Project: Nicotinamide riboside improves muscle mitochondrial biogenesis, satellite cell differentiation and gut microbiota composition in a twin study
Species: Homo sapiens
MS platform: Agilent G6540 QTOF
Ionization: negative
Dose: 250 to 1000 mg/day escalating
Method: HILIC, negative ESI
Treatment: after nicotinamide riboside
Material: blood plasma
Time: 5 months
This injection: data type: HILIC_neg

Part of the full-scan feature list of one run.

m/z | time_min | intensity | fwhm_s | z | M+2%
520.987 | 3.93 | 1.4e3 | 4 | - | -
814.986 | 3.93 | 1.4e3 | 5 | - | -
791.003 | 3.93 | 1.3e3 | 10 | - | -
877.000 | 3.93 | 1.2e3 | 56 | - | -
242.987 | 3.94 | 1.4e3 | 13 | - | -
901.004 | 3.94 | 1.3e3 | 64 | - | -
442.991 | 3.95 | 1.6e3 | 27 | - | -
803.001 | 3.95 | 1.4e3 | 44 | - | -
252.987 | 3.95 | 1.3e3 | 15 | - | -
843.000 | 3.96 | 1.5e3 | 32 | - | -
761.000 | 3.96 | 1.3e3 | 75 | - | -
943.003 | 3.96 | 1.2e3 | 75 | - | -
484.990 | 3.97 | 1.7e3 | 7 | - | -
352.987 | 3.97 | 1.6e3 | 5 | - | -
721.003 | 3.97 | 1.4e3 | 7 | - | -
709.000 | 3.98 | 1.6e3 | 36 | - | -
813.002 | 3.98 | 1.4e3 | 57 | - | -
278.991 | 3.99 | 1.3e3 | 4 | - | -
786.999 | 3.99 | 1.3e3 | 53 | - | -
827.001 | 4.00 | 1.4e3 | 77 | - | -
815.004 | 4.00 | 1.2e3 | 21 | - | -
734.999 | 4.01 | 1.5e3 | 52 | - | -
690.999 | 4.01 | 1.5e3 | 23 | - | -
378.991 | 4.01 | 1.3e3 | 4 | - | -
821.001 | 4.02 | 1.2e3 | 51 | - | -
599.001 | 4.03 | 1.5e3 | 5 | - | -
861.001 | 4.03 | 1.4e3 | 70 | - | -
983.003 | 4.03 | 1.3e3 | 44 | - | -
1025.005 | 4.03 | 1.2e3 | 23 | - | -
759.000 | 4.04 | 1.5e3 | 49 | - | -
801.004 | 4.04 | 1.3e3 | 26 | - | -
452.990 | 4.05 | 1.6e3 | 10 | - | -
240.991 | 4.05 | 1.6e3 | 13 | - | -
767.001 | 4.05 | 1.5e3 | 17 | - | -
170.944 | 4.05 | 1.5e3 | 41 | - | -
791.000 | 4.05 | 1.5e3 | 20 | - | -
558.984 | 4.05 | 1.5e3 | 6 | - | -
192.991 | 4.06 | 1.4e3 | 23 | - | -
841.000 | 4.06 | 1.3e3 | 12 | - | -
223.000 | 4.06 | 1.3e3 | 8 | - | -
774.999 | 4.07 | 1.6e3 | 40 | - | -
795.000 | 4.07 | 1.5e3 | 53 | - | -
404.991 | 4.07 | 1.3e3 | 4 | - | -
259.002 | 4.07 | 1.3e3 | 5 | - | -
833.000 | 4.08 | 1.2e3 | 43 | - | -
738.999 | 4.10 | 1.4e3 | 18 | - | -
633.000 | 4.11 | 1.3e3 | 4 | - | -
721.004 | 4.12 | 1.6e3 | 4 | - | -
685.000 | 4.12 | 1.6e3 | 19 | - | -
917.004 | 4.12 | 1.2e3 | 32 | - | -
799.002 | 4.13 | 1.5e3 | 42 | - | -
1039.005 | 4.13 | 1.2e3 | 41 | - | -
929.003 | 4.13 | 1.2e3 | 42 | - | -
825.004 | 4.14 | 1.6e3 | 37 | - | -
793.000 | 4.14 | 1.5e3 | 39 | - | -
92.007 | 4.14 | 1.5e3 | 69 | - | -
286.985 | 4.14 | 1.4e3 | 17 | - | -
857.002 | 4.14 | 1.3e3 | 56 | - | -
951.005 | 4.14 | 1.2e3 | 57 | - | -
945.000 | 4.14 | 1.2e3 | 51 | - | -
763.001 | 4.15 | 1.5e3 | 18 | - | -
741.000 | 4.15 | 1.5e3 | 51 | - | -
811.001 | 4.15 | 1.5e3 | 61 | - | -
871.003 | 4.15 | 1.4e3 | 45 | - | -
130.087 | 4.15 | 1.3e3 | 4 | - | -
1033.011 | 4.15 | 1.3e3 | 5 | - | -
502.990 | 4.16 | 1.6e3 | 12 | - | -
995.013 | 4.16 | 1.4e3 | 7 | - | -
829.001 | 4.16 | 1.3e3 | 46 | - | -
961.005 | 4.16 | 1.3e3 | 80 | - | -
883.002 | 4.16 | 1.2e3 | 76 | - | -
896.999 | 4.16 | 1.1e3 | 26 | - | -
809.002 | 4.17 | 1.6e3 | 68 | - | -
757.000 | 4.17 | 1.6e3 | 59 | - | -
726.999 | 4.17 | 1.4e3 | 33 | - | -
236.983 | 4.17 | 1.4e3 | 4 | - | -
805.001 | 4.17 | 1.3e3 | 56 | - | -
873.002 | 4.17 | 1.3e3 | 74 | - | -
913.001 | 4.17 | 1.3e3 | 35 | - | -
837.001 | 4.17 | 1.3e3 | 42 | - | -
807.000 | 4.18 | 1.4e3 | 29 | - | -
851.000 | 4.18 | 1.4e3 | 36 | - | -
921.003 | 4.18 | 1.2e3 | 51 | - | -
959.004 | 4.19 | 1.3e3 | 21 | - | -
266.991 | 4.19 | 1.3e3 | 13 | - | -
817.000 | 4.19 | 1.2e3 | 25 | - | -
953.002 | 4.19 | 1.2e3 | 73 | - | -
270.987 | 4.19 | 1.2e3 | 4 | - | -
889.006 | 4.20 | 1.3e3 | 6 | - | -
797.000 | 4.20 | 1.3e3 | 74 | - | -
1031.005 | 4.20 | 1.2e3 | 26 | - | -
941.004 | 4.20 | 1.2e3 | 56 | - | -
606.990 | 4.21 | 1.5e3 | 3 | - | -
731.003 | 4.21 | 1.4e3 | 9 | - | -
753.000 | 4.21 | 1.4e3 | 26 | - | -
899.001 | 4.21 | 1.3e3 | 65 | - | -
907.004 | 4.21 | 1.3e3 | 74 | - | -
723.003 | 4.21 | 1.3e3 | 8 | - | -
954.999 | 4.21 | 1.2e3 | 20 | - | -
298.988 | 4.21 | 1.2e3 | 8 | - | -
